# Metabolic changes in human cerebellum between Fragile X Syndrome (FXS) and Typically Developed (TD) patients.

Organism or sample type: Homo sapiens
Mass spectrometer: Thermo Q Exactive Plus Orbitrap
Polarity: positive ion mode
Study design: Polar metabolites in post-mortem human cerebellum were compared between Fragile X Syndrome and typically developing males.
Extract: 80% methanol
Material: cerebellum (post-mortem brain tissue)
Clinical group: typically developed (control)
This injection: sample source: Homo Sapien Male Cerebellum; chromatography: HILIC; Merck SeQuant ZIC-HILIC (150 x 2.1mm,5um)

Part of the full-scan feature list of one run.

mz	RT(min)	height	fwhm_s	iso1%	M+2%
95.086	7.32	3.6e4	58	-	-
249.127	7.32	3.3e4	26	-	-
123.079	7.32	3.2e4	26	-	-
243.109	7.34	2.6e5	17	-	-
123.041	7.34	2.1e5	68	-	-
101.108	7.34	1.2e5	93	-	-
124.040	7.34	3.9e4	28	-	-
140.107	7.34	3.2e4	36	-	-
126.092	7.34	2.8e4	15	-	-
333.169	7.37	2.9e5	36	-	-
279.119	7.37	6.4e4	13	-	-
239.106	7.37	4.0e4	32	-	-
206.067	7.37	3.0e4	12	-	-
233.059	7.37	2.7e4	9	-	-
105.045	7.37	2.7e4	10	-	-
153.091	7.37	2.7e4	28	-	-
256.082	7.39	6.7e4	12	-	-
112.076	7.39	3.6e4	42	-	-
164.107	7.39	2.5e4	20	-	-
260.000	7.42	1.2e5	18	-	-
290.171	7.42	5.7e4	13	-	-
414.190	7.42	4.4e4	13	-	-
610.184	7.42	3.2e4	31	-	-
258.279	7.42	3.1e4	37	-	-
156.150	7.42	2.8e4	23	-	-
87.056	7.42	2.5e4	12	-	-
98.985	7.44	8.0e4	12	-	-
173.021	7.44	5.2e4	12	-	-
285.014	7.44	4.5e4	10	-	-
168.077	7.44	4.0e4	20	-	-
186.160	7.44	3.9e4	48	-	-
194.103	7.44	3.2e4	32	-	-
120.102	7.44	2.9e4	20	-	-
140.082	7.44	2.9e4	35	-	-
190.050	7.44	2.7e4	10	-	-
206.083	7.44	2.6e4	25	-	-
79.042	7.44	2.5e4	23	-	-
306.996	7.44	2.4e4	7	-	-
126.128	7.44	2.3e4	19	-	-
269.040	7.47	2.0e5	10	-	-
